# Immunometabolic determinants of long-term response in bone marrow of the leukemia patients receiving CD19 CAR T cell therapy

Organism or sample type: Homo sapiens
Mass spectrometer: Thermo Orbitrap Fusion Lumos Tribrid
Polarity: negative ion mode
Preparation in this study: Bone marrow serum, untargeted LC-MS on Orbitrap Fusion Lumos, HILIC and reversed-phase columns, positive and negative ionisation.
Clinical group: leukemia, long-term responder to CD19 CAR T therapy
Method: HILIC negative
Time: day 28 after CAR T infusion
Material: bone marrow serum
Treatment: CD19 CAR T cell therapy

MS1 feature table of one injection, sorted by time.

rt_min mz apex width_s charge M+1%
0.99 325.2751 2.2e6 2 - -
0.99 437.3641 2.0e6 6 1 39
0.99 323.2593 1.8e6 2 - -
0.99 361.2598 1.7e6 2 - -
0.99 171.1027 1.2e6 3 - -
1.00 297.2071 7.3e7 2 - -
1.00 261.0150 3.3e7 2 1 8
1.00 295.2279 2.0e7 3 1 18
1.00 297.2435 1.6e7 4 1 19
1.00 583.2571 1.3e7 2 1 37
1.00 249.1497 1.2e7 2 - -
1.00 559.4728 1.2e7 3 1 45
1.00 195.1027 9.8e6 2 - -
1.00 227.2017 9.7e6 2 1 16
1.00 470.1108 9.6e6 3 1 22
1.00 161.9867 9.3e6 7 1 7
1.00 121.0659 8.8e6 2 - -
1.00 561.4885 4.6e6 2 - -
1.00 225.1861 3.7e6 2 - -
1.00 249.1861 3.1e6 2 - -
1.00 452.1003 2.4e6 3 - -
1.00 251.2017 2.3e6 2 - -
1.00 533.4577 2.1e6 2 - -
1.00 313.1196 1.4e6 2 - -
1.01 165.0557 2.6e7 2 1 11
1.01 557.4578 2.5e7 2 1 37
1.01 293.1396 1.7e7 2 1 16
1.01 116.9285 8.1e6 10 - -
1.01 501.3955 7.9e6 3 1 35
1.01 495.4059 7.2e6 2 1 30
1.01 503.4110 6.5e6 2 1 37
1.01 577.4839 5.3e6 3 1 35
1.01 529.4266 4.8e6 2 1 37
1.01 549.4530 3.8e6 3 1 37
1.01 555.4421 3.5e6 2 1 37
1.01 531.4420 3.1e6 2 1 42
1.01 293.2124 2.9e6 3 1 19
1.01 477.3952 2.6e6 2 - -
1.01 451.3797 2.6e6 3 1 29
1.01 505.4265 2.3e6 2 - -
